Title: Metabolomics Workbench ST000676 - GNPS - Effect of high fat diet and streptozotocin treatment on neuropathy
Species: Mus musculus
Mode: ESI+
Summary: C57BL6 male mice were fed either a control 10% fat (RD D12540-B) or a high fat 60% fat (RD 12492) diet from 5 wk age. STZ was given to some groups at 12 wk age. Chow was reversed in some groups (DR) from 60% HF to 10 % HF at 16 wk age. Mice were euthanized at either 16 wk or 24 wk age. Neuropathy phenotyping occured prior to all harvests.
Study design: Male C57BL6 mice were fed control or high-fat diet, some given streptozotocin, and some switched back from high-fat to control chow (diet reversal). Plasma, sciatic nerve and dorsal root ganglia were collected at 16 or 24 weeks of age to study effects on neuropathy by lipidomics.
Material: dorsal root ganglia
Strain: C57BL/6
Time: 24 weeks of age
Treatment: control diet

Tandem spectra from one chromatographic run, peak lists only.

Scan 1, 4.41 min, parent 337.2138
```
1) 59.0628:1000
2) 337.2135:672
```

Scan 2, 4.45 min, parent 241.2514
```
1) 84.0818:53
2) 98.9759:1000
3) 128.0899:84
4) 140.0023:426
5) 158.9989:185
6) 159.0358:143
7) 180.9795:260
8) 181.0267:181
9) 200.0196:75
10) 214.0042:90
```

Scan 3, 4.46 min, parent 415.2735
```
1) 119.0892:30
2) 271.1550:13
3) 284.3259:15
4) 302.1490:29
5) 314.3385:28
6) 342.3805:19
7) 343.3449:19
8) 374.3447:73
9) 397.3483:26
10) 415.2747:1000
```

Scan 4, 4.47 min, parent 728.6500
```
1) 149.0218:301
2) 167.0329:93
3) 279.1598:128
4) 284.3314:47
5) 338.3376:44
6) 338.3780:645
7) 390.2815:60
8) 391.2874:1000
9) 728.6449:113
```

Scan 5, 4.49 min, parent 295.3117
```
1) 149.0219:257
2) 162.0991:71
3) 205.0874:97
4) 212.1382:69
5) 222.1244:51
6) 236.1386:73
7) 239.1361:78
8) 278.2155:79
9) 279.1698:71
10) 295.3096:1000
```

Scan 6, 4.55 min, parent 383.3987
```
1) 81.0714:108
2) 184.1765:54
3) 296.9571:45
4) 301.1398:798
5) 309.3162:116
6) 338.3478:63
7) 355.3857:60
8) 365.3351:50
9) 365.3597:60
10) 383.3984:1000
```

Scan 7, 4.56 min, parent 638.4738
```
1) 301.1418:1000
2) 326.3425:77
3) 360.3224:80
4) 534.2756:76
5) 581.1047:58
6) 621.3080:375
7) 638.4769:566
```

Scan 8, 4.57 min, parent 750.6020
```
1) 184.0719:63
2) 413.2673:1000
3) 565.4800:65
4) 750.5961:349
```

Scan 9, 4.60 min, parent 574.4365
```
1) 102.1286:399
2) 279.1600:23
3) 361.1947:41
4) 417.2556:37
5) 473.3198:101
6) 574.4398:1000
```

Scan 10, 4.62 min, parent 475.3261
```
1) 250.0719:86
2) 251.0728:55
3) 306.1329:175
4) 307.1355:152
5) 361.1927:74
6) 362.1964:423
7) 363.1993:624
8) 418.2595:150
9) 419.2624:528
10) 475.3250:1000
```

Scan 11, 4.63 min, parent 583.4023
```
1) 111.0917:721
2) 270.3147:32
3) 271.3210:89
4) 473.3178:51
5) 583.3963:1000
```

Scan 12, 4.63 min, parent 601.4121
```
1) 87.0554:189
2) 129.1016:730
3) 495.2943:110
4) 601.4145:1000
```

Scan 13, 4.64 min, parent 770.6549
```
1) 298.3112:1000
2) 298.3433:504
3) 361.1918:169
4) 417.2526:357
5) 473.3175:635
6) 474.3188:69
```

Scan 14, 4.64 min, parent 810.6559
```
1) 338.3775:332
2) 361.1936:137
3) 417.2540:260
4) 473.3163:1000
5) 810.6605:699
```

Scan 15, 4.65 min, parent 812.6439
```
1) 337.2754:92
2) 339.3806:51
3) 340.3192:213
4) 340.3939:1000
5) 361.2738:94
6) 418.2619:68
7) 473.3149:97
8) 474.3211:142
9) 475.3258:96
10) 795.5219:76
```

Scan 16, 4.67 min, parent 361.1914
```
1) 155.0302:22
2) 163.0762:30
3) 249.0681:436
4) 301.1508:38
5) 305.1297:341
6) 320.2919:42
7) 344.1479:19
8) 344.3165:46
9) 361.1926:1000
```

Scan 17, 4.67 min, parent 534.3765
```
1) 305.1294:54
2) 306.1358:51
3) 361.1926:126
4) 362.1981:246
5) 417.2580:66
6) 418.2559:238
7) 473.3150:92
8) 474.3228:1000
```

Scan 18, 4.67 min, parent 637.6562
```
1) 312.3282:63
2) 326.3422:1000
3) 509.1854:45
4) 621.3139:209
5) 637.6614:194
```

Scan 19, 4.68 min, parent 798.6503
```
1) 149.0212:38
2) 326.2927:39
3) 326.3413:714
4) 361.1952:51
5) 391.2855:134
6) 417.2556:69
7) 473.3178:195
8) 780.5484:60
9) 798.6547:1000
```

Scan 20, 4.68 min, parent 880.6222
```
1) 417.2609:70
2) 473.3177:608
3) 490.3437:123
4) 695.5035:1000
```

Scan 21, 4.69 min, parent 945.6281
```
1) 324.3559:102
2) 325.3296:42
3) 325.3607:83
4) 361.2026:115
5) 417.2516:387
6) 473.3163:1000
7) 863.4669:45
8) 863.5167:56
9) 928.6011:47
10) 945.6193:793
```

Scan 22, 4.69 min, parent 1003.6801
```
1) 382.4020:40
2) 383.3781:72
3) 531.3694:1000
4) 621.3000:52
5) 644.3212:92
```

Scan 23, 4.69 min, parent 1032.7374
```
1) 411.4126:116
2) 412.4195:77
3) 560.3975:79
4) 560.4211:1000
5) 621.3239:213
6) 643.2870:169
```

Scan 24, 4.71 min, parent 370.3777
```
1) 59.0626:411
2) 201.9578:24
3) 282.3184:124
4) 310.2984:21
5) 312.3258:205
6) 352.3436:51
7) 352.3616:34
8) 352.3926:103
9) 353.3431:121
10) 370.3791:1000
```

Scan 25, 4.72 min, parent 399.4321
```
1) 88.1136:1000
2) 102.1286:98
3) 255.1984:76
4) 283.3184:87
5) 298.3050:76
6) 364.3616:85
7) 381.3108:163
8) 381.3895:135
9) 382.3003:140
10) 382.3710:126
```

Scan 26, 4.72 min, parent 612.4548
```
1) 300.3192:40
2) 301.1423:549
3) 312.1380:89
4) 315.3549:32
5) 457.0012:31
6) 487.0550:59
7) 545.4937:25
8) 552.3709:38
9) 552.3881:38
10) 612.4465:1000
```

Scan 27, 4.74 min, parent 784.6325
```
1) 184.0702:75
2) 326.3777:78
3) 361.1932:275
4) 394.3036:72
5) 414.2724:72
6) 417.2534:404
7) 433.2579:92
8) 473.3158:1000
9) 489.3116:181
10) 489.3453:76
```

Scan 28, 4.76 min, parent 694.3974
```
1) 74.0973:80
2) 414.2684:12
3) 579.5374:290
4) 621.3196:18
5) 694.4013:1000
```

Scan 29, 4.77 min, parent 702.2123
```
1) 223.0629:115
2) 266.9987:72
3) 281.0511:111
4) 341.0185:174
5) 355.0695:398
6) 371.1018:425
7) 429.0888:244
8) 445.1214:305
9) 667.1713:81
10) 702.2147:1000
```

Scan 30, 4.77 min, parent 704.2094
```
1) 281.0511:91
2) 355.0748:134
3) 357.0656:144
4) 371.1019:169
5) 373.1021:204
6) 429.0968:103
7) 431.0901:163
8) 446.1212:109
9) 447.1192:202
10) 704.2148:1000
```

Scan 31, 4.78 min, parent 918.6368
```
1) 298.3110:440
2) 298.3474:291
3) 503.1952:85
4) 621.3078:231
5) 622.3082:127
6) 622.3343:56
7) 623.3209:172
8) 639.3442:52
9) 640.3491:50
10) 918.6263:1000
```

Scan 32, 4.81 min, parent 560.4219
```
1) 88.1120:183
2) 282.3166:27
3) 338.3405:52
4) 442.3663:31
5) 484.4160:121
6) 502.4275:469
7) 560.4232:1000
```

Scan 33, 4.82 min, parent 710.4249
```
1) 88.1113:105
2) 219.0812:36
3) 320.3099:43
4) 384.4008:50
5) 413.2507:79
6) 413.2758:167
7) 413.2955:41
8) 650.5124:31
9) 652.4965:31
10) 710.4257:1000
```

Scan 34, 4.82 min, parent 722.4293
```
1) 102.1272:168
2) 291.2197:33
3) 397.2896:34
4) 397.4130:20
5) 443.3050:43
6) 607.5670:24
7) 621.2906:45
8) 621.3155:18
9) 705.4853:104
10) 722.4324:1000
```

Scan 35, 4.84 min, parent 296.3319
```
1) 149.0231:1000
2) 205.0860:178
3) 279.1602:212
4) 296.3315:252
```

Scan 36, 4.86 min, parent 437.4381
```
1) 88.1163:101
2) 149.0229:270
3) 217.0541:89
4) 235.0586:107
5) 261.0416:245
6) 377.1254:499
7) 392.2850:118
8) 420.3107:140
9) 420.3271:224
10) 437.4382:1000
```

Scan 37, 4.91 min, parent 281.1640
```
1) 121.0302:42
2) 149.0231:512
3) 150.0264:697
4) 151.0286:1000
5) 206.0889:79
6) 207.0910:182
7) 281.1664:215
```

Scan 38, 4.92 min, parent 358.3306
```
1) 229.0389:95
2) 254.2819:94
3) 256.9633:172
4) 300.3281:61
5) 340.3219:442
6) 340.3720:43
7) 340.3871:58
8) 341.0950:823
9) 341.2446:58
10) 358.3358:1000
```

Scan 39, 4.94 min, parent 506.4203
```
1) 88.1142:103
2) 320.1512:60
3) 321.1545:57
4) 376.2102:145
5) 377.2130:237
6) 432.2728:78
7) 433.2765:243
8) 489.3386:1000
9) 506.4183:134
```

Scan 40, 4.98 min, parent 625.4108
```
1) 105.0711:85
2) 139.1217:167
3) 300.3273:531
4) 325.3162:57
5) 326.3429:426
6) 519.3349:32
7) 527.3799:36
8) 527.3986:31
9) 549.5261:33
10) 625.4133:1000
```

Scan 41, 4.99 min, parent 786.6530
```
1) 300.3254:317
2) 375.2062:100
3) 431.2694:166
4) 487.3329:430
5) 786.6523:1000
```

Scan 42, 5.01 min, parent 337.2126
```
1) 59.0626:1000
2) 71.0877:44
3) 95.0842:45
4) 109.1018:57
5) 267.2668:65
6) 319.3298:40
7) 337.2112:610
```

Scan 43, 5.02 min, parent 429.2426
```
1) 59.0606:14
2) 59.0684:13
3) 88.1149:15
4) 132.1352:18
5) 300.3218:24
6) 380.3471:36
7) 383.3260:108
8) 385.0161:18
9) 412.3403:19
10) 429.2398:1000
```

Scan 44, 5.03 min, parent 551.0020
```
1) 58.0679:8
2) 140.1426:48
3) 270.3218:16
4) 459.3524:48
5) 494.9438:80
6) 494.9653:31
7) 509.3128:28
8) 509.3223:11
9) 510.3253:39
10) 551.0045:1000
```

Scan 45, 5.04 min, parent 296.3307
```
1) 149.0233:1000
2) 205.0860:186
3) 279.1594:222
4) 296.3320:337
```

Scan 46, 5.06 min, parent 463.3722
```
1) 88.1127:63
2) 179.1879:12
3) 237.0910:14
4) 338.3559:17
5) 385.3698:24
6) 403.2614:24
7) 430.0838:13
8) 445.3955:51
9) 446.1070:32
10) 463.3713:1000
```

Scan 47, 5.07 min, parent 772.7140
```
1) 270.3165:71
2) 382.4387:1000
3) 589.4940:43
4) 772.7241:237
```

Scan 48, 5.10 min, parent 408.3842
```
1) 113.1319:40
2) 149.0230:1000
3) 167.0336:160
4) 279.1576:115
5) 391.2838:627
6) 408.3871:174
```

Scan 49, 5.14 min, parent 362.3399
```
1) 277.2191:46
2) 295.2225:65
3) 302.1354:45
4) 309.2368:84
5) 320.3402:49
6) 327.2496:141
7) 327.2807:50
8) 345.2526:54
9) 345.2773:58
10) 362.3412:1000
```

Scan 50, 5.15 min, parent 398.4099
```
1) 59.0637:212
2) 324.3648:29
3) 340.3574:73
4) 342.3529:17
5) 356.3638:20
6) 366.3607:25
7) 380.3846:143
8) 380.4302:67
9) 381.3714:107
10) 398.4081:1000
```

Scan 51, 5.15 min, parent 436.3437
```
1) 71.0894:70
2) 149.0242:547
3) 279.1600:104
4) 376.3959:106
5) 377.1175:60
6) 377.1327:100
7) 391.2856:429
8) 419.3120:180
9) 419.3728:72
10) 436.3466:1000
```

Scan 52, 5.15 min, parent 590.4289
```
1) 88.1116:54
2) 312.3300:264
3) 312.3675:171
4) 335.2545:61
5) 385.3536:65
6) 573.3840:99
7) 573.3940:51
8) 573.4207:136
9) 573.4768:86
10) 590.4286:1000
```

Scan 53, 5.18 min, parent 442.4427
```
1) 59.0634:875
2) 88.1123:724
3) 296.2929:522
4) 296.3099:627
5) 341.3590:598
6) 384.3919:912
7) 407.2695:612
8) 424.4084:1000
9) 425.3358:792
10) 425.3937:792
```

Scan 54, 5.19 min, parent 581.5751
```
1) 302.1434:40
2) 505.5096:163
3) 523.5190:1000
4) 581.5738:172
```

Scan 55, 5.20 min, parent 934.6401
```
1) 415.1756:56
2) 471.2349:56
3) 527.3036:100
4) 637.3038:92
5) 675.3505:53
6) 693.3620:116
7) 731.4144:92
8) 749.4254:201
9) 805.4856:66
10) 934.6415:1000
```

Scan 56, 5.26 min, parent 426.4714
```
1) 59.0635:372
2) 284.2948:108
3) 368.3879:1000
```

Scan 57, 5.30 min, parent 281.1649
```
1) 149.0224:486
2) 150.0257:903
3) 151.0282:1000
4) 205.0877:41
5) 206.0864:70
6) 207.0945:191
7) 281.1655:279
```

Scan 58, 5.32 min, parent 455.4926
```
1) 88.1118:223
2) 284.2908:48
3) 312.3697:59
4) 368.3864:1000
5) 413.2686:157
6) 414.2683:726
7) 437.4499:86
8) 438.4255:180
9) 455.4908:592
```

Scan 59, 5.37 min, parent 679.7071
```
1) 184.0717:40
2) 312.3617:70
3) 340.3574:1000
4) 679.7103:335
```

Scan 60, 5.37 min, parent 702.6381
```
1) 184.0724:97
2) 312.3623:1000
3) 702.6350:159
```

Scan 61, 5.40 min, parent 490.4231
```
1) 100.1131:70
2) 165.0915:430
3) 305.1270:65
4) 361.1943:236
5) 417.2491:83
6) 417.2699:57
7) 429.3740:137
8) 472.4172:46
9) 473.3236:519
10) 490.4294:1000
```

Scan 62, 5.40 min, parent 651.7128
```
1) 312.3622:1000
2) 651.7126:109
```

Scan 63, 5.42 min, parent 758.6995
```
1) 184.0748:42
2) 312.3630:1000
3) 368.3472:41
4) 368.3801:84
5) 758.7021:345
```

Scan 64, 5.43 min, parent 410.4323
```
1) 59.0642:51
2) 72.0824:55
3) 132.1377:62
4) 149.0231:58
5) 322.3108:575
6) 339.3420:75
7) 375.3591:60
8) 392.4251:1000
9) 393.2726:50
10) 393.3904:244
```

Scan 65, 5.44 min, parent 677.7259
```
1) 184.0725:1000
2) 312.3628:396
3) 357.3593:52
4) 579.5405:60
5) 621.3806:41
```

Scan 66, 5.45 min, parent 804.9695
```
1) 184.0762:621
2) 282.3091:115
3) 312.3660:1000
4) 313.3647:175
5) 358.3230:129
6) 413.2731:160
7) 414.2645:163
8) 601.5264:125
9) 689.6506:313
10) 804.9650:446
```

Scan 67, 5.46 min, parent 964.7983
```
1) 312.3641:406
2) 904.5114:18
3) 964.7998:1000
```

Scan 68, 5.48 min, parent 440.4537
```
1) 59.0626:86
2) 282.3177:31
3) 340.3615:32
4) 381.1806:33
5) 382.4034:249
6) 384.3755:47
7) 422.4344:328
8) 423.3326:41
9) 423.4001:27
10) 440.4492:1000
```

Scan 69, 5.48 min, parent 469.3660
```
1) 88.1137:51
2) 282.3163:46
3) 326.3432:30
4) 329.1782:22
5) 368.3513:88
6) 382.4025:211
7) 434.4414:25
8) 452.4066:23
9) 452.4506:34
10) 469.3603:1000
```

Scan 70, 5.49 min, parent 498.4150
```
1) 165.0901:543
2) 193.0863:148
3) 211.0958:211
4) 440.4453:141
5) 463.3747:1000
6) 498.4162:561
```

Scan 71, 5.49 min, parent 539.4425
```
1) 59.0641:222
2) 88.1118:60
3) 312.3660:175
4) 452.4252:27
5) 481.4510:28
6) 497.2855:43
7) 521.4893:58
8) 521.5544:44
9) 522.4212:146
10) 539.4371:1000
```

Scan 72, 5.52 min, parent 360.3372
```
1) 58.0689:127
2) 105.0360:70
3) 121.0899:52
4) 163.0744:316
5) 282.3181:332
6) 283.3159:303
7) 284.3224:1000
8) 301.1385:148
9) 325.2172:42
10) 343.1554:100
```

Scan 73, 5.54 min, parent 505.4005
```
1) 59.0625:1000
2) 137.1274:69
3) 203.1437:84
4) 313.3565:70
```

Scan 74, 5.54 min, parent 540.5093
```
1) 59.0646:373
2) 165.0973:332
3) 191.1012:268
4) 312.3596:247
5) 326.3850:506
6) 354.3692:203
7) 482.4600:507
8) 522.5538:567
9) 523.3205:1000
10) 523.4048:538
```

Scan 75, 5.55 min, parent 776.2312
```
1) 281.0485:150
2) 355.0733:281
3) 371.0967:213
4) 429.0888:139
5) 503.1053:146
6) 591.5264:283
7) 593.4409:160
8) 593.4662:185
9) 717.4416:502
10) 776.2300:1000
```

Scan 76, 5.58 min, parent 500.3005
```
1) 212.0995:96
2) 276.0534:208
3) 332.1174:446
4) 339.2842:83
5) 388.1767:1000
6) 444.2378:541
7) 465.3952:617
8) 483.3952:94
9) 483.4192:186
10) 500.3079:848
```

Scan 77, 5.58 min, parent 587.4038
```
1) 59.0666:14
2) 88.1131:258
3) 327.2914:122
4) 587.4044:1000
```

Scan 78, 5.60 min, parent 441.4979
```
1) 88.1132:1000
2) 340.3596:56
3) 354.3747:247
```

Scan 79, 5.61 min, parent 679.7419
```
1) 326.3779:237
2) 340.3574:88
3) 354.3737:1000
4) 679.7399:384
```

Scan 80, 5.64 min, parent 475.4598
```
1) 251.0466:417
2) 307.1101:472
3) 363.1727:1000
4) 419.2351:616
```

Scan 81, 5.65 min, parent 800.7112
```
1) 184.0725:109
2) 219.1750:138
3) 270.3170:86
4) 326.3820:84
5) 354.3712:1000
6) 392.2829:81
7) 447.3481:99
8) 615.5281:206
9) 617.4983:66
10) 800.7149:322
```

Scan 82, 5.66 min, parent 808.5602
```
1) 184.0729:60
2) 264.2676:116
3) 530.5308:57
4) 548.5378:144
5) 623.5019:38
6) 710.5917:597
7) 728.6033:174
8) 808.5504:1000
```

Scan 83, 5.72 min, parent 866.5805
```
1) 298.3464:231
2) 365.3071:181
3) 367.3188:709
4) 385.2737:468
5) 387.2917:278
6) 589.5211:127
7) 589.5550:229
8) 681.5871:163
9) 808.5681:1000
10) 849.5582:316
```

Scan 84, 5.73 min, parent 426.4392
```
1) 59.0629:202
2) 282.3153:268
3) 308.3209:45
4) 366.3709:111
5) 368.3848:84
6) 370.3677:671
7) 391.3922:45
8) 408.4452:69
9) 409.4073:161
10) 426.4353:1000
```

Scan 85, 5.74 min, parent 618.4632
```
1) 88.1119:189
2) 298.3517:27
3) 340.3709:15
4) 340.3960:26
5) 413.3817:10
6) 455.3331:18
7) 475.3048:18
8) 531.4087:19
9) 562.3939:64
10) 618.4678:1000
```

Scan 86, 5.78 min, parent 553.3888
```
1) 214.1566:9
2) 256.1720:10
3) 298.3491:73
4) 299.3526:33
5) 313.1777:197
6) 495.5085:36
7) 497.2683:53
8) 535.5002:37
9) 535.5682:19
10) 553.3918:1000
```

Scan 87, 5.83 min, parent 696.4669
```
1) 298.3459:83
2) 493.2377:45
3) 511.2573:72
4) 549.3035:65
5) 567.3220:88
6) 605.3862:65
7) 623.3859:166
8) 661.4351:765
9) 679.4454:1000
10) 696.4763:599
```

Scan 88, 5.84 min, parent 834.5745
```
1) 184.0732:477
2) 262.2536:119
3) 574.5552:159
4) 604.5388:73
5) 649.5197:1000
6) 703.5673:158
7) 703.5944:74
8) 736.6118:679
9) 747.4665:61
10) 754.6201:195
```

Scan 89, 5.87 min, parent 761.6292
```
1) 184.0728:267
2) 703.5753:1000
```

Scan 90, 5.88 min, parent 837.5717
```
1) 651.5341:115
2) 652.5391:1000
```

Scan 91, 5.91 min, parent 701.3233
```
1) 184.0728:187
2) 575.5027:1000
```

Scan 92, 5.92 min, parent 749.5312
```
1) 184.0726:614
2) 185.0751:118
3) 298.3479:278
4) 577.5185:1000
5) 623.4966:155
6) 691.5408:54
```

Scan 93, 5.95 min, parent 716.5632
```
1) 184.0727:168
2) 236.2383:30
3) 264.2684:76
4) 518.4933:163
5) 536.5015:199
6) 574.4946:25
7) 575.4937:142
8) 601.5201:27
9) 698.5573:488
10) 716.5604:1000
```

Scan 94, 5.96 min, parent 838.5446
```
1) 651.5344:44
2) 652.5398:66
3) 653.5489:1000
4) 697.5204:562
5) 838.5508:835
```

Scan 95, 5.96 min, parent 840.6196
```
1) 184.0729:147
2) 651.5349:351
3) 653.5513:97
4) 654.5572:141
5) 655.5562:745
6) 698.5274:50
7) 699.5248:449
8) 782.5693:1000
```

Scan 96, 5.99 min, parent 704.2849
```
1) 184.0736:1000
2) 185.0764:195
3) 686.5673:55
```

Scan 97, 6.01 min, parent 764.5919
```
1) 184.0732:78
2) 337.2745:120
3) 579.5253:63
4) 623.5023:1000
5) 706.5380:537
```

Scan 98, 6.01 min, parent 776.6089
```
1) 184.0727:79
2) 591.5351:1000
3) 604.5364:92
4) 635.5051:146
```

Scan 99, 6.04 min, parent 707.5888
```
1) 124.9998:51
2) 184.0729:1000
3) 185.0759:348
4) 705.2830:61
```

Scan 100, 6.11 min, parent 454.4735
```
1) 59.0631:214
2) 284.3221:88
3) 312.3217:151
4) 396.4207:700
5) 413.2642:913
6) 436.4120:86
7) 436.4471:46
8) 437.3963:57
9) 437.4392:233
10) 454.4724:1000
```

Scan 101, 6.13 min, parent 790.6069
```
1) 184.0733:144
2) 604.5361:59
3) 605.5428:323
4) 732.5536:1000
```

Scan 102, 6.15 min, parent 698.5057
```
1) 119.0849:71
2) 309.2441:32
3) 311.2581:246
4) 388.2606:129
5) 547.4028:24
6) 557.4968:220
7) 681.4738:407
8) 698.5070:1000
```

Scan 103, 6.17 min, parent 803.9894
```
1) 184.0726:376
2) 413.2627:159
3) 617.5538:173
4) 618.5591:1000
5) 621.4879:444
6) 718.5984:96
7) 745.4715:162
8) 745.4927:139
9) 783.5609:299
10) 784.5854:86
```

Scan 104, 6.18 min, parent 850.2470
```
1) 281.0523:79
2) 341.0147:93
3) 355.0704:358
4) 371.0994:236
5) 429.0844:156
6) 445.1216:146
7) 665.5487:204
8) 792.5645:101
9) 815.2184:152
10) 850.2512:1000
```

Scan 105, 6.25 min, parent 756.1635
```
1) 184.0723:788
2) 264.2679:349
3) 576.5670:468
4) 576.6008:225
5) 615.5358:360
6) 697.4697:181
7) 732.5097:247
8) 738.6120:1000
9) 738.6343:545
10) 754.5086:282
```

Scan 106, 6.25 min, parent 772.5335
```
1) 336.2923:61
2) 339.2887:366
3) 385.2726:182
4) 388.2610:85
5) 434.2666:29
6) 506.2881:22
7) 587.5378:31
8) 631.5065:53
9) 772.5401:1000
```

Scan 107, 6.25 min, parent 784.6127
```
1) 124.9998:48
2) 184.0729:1000
3) 185.0761:439
4) 186.0774:186
5) 782.0695:82
```

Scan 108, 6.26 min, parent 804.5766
```
1) 599.5088:91
2) 619.5583:61
3) 621.4839:1000
4) 745.4783:999
```

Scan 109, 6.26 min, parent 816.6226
```
1) 184.0731:124
2) 631.5558:86
3) 758.5704:1000
4) 816.6174:268
```

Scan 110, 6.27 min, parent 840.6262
```
1) 184.0735:60
2) 655.5649:154
3) 699.5347:1000
4) 782.5711:534
```

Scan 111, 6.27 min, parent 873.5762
```
1) 184.0725:170
2) 605.5433:115
3) 605.5880:45
4) 613.5539:1000
5) 688.6098:121
6) 688.6362:132
7) 699.5389:63
8) 758.5660:850
9) 856.6098:47
```

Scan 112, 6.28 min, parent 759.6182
```
1) 125.0003:74
2) 184.0732:1000
3) 185.0758:406
4) 757.1508:130
```

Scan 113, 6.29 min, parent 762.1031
```
1) 184.0728:1000
2) 185.0770:271
3) 186.0777:220
4) 577.5178:212
5) 759.5789:59
```

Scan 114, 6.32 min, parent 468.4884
```
1) 59.0637:158
2) 284.2963:45
3) 410.4355:625
4) 433.3196:37
5) 450.4578:32
6) 451.3524:51
7) 451.3979:57
8) 451.4547:54
9) 468.4922:1000
```

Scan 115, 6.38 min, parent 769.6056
```
1) 579.5347:128
2) 580.5383:1000
3) 752.5555:87
```

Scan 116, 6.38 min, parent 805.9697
```
1) 184.0728:858
2) 396.3792:103
3) 410.4376:90
4) 605.5457:320
5) 606.5676:85
6) 623.4923:58
7) 649.5262:142
8) 746.5707:127
9) 747.4970:89
10) 747.5740:1000
```

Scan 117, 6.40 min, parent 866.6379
```
1) 184.0723:109
2) 681.5802:531
3) 808.5854:1000
```

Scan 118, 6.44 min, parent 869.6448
```
1) 184.0718:118
2) 185.0761:19
3) 683.5933:16
4) 684.5933:119
5) 728.5665:32
6) 782.5829:115
7) 784.5874:148
8) 810.5880:25
9) 811.5925:262
10) 869.6437:1000
```
